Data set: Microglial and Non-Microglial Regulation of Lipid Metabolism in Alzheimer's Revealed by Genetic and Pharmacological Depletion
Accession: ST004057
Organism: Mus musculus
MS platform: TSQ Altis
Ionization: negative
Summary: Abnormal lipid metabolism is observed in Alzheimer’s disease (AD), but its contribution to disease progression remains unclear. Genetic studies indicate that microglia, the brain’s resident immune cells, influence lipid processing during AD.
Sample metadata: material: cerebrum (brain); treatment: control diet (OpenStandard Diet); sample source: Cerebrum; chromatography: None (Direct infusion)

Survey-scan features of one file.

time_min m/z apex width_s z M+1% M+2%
0.03 771.5 2.1e4 4 - - -
0.04 856.1 1.2e4 9 - - -
0.04 918.2 9.5e3 2 - - -
0.05 870.3 2.7e4 8 - - -
0.05 896.4 2.2e4 6 - - -
0.05 802.2 1.1e4 5 - - -
0.07 749.2 2.5e4 5 - - -
0.07 879.3 2.2e4 4 - - -
0.07 914.3 2.0e4 14 - - -
0.07 603.2 1.8e4 4 - - -
0.07 815.9 1.6e4 11 - - -
0.07 677.3 1.4e4 6 - - -
0.07 935.2 1.1e4 4 - - -
0.07 737.7 7.2e3 5 - - -
0.08 981.0 2.0e4 6 - - -
0.08 975.3 1.7e4 10 - - -
0.08 942.1 1.5e4 4 - - -
0.08 695.3 1.5e4 3 - - -
0.08 653.2 1.5e4 3 - - -
0.08 978.1 1.3e4 3 - - -
0.08 754.1 1.2e4 7 - - -
0.08 623.3 1.2e4 5 - - -
0.09 892.4 3.2e4 9 - - -
0.09 995.5 2.3e4 5 - - -
0.09 748.0 2.3e4 5 - - -
0.09 887.2 2.1e4 5 - - -
0.09 894.4 2.1e4 6 - - -
0.09 744.3 2.1e4 7 - - -
0.09 955.5 1.9e4 5 - - -
0.09 734.3 1.8e4 6 - - -
0.09 957.6 1.7e4 10 - - -
0.09 972.3 1.4e4 13 - - -
0.09 643.8 8.8e3 8 - - -
0.09 611.6 8.8e3 7 - - -
0.11 811.0 2.6e4 6 1 60 -
0.11 936.5 2.3e4 4 - - -
0.11 769.7 2.2e4 6 - - -
0.11 719.1 1.9e4 5 - - -
0.11 813.3 1.8e4 11 - - -
0.11 601.3 1.6e4 7 - - -
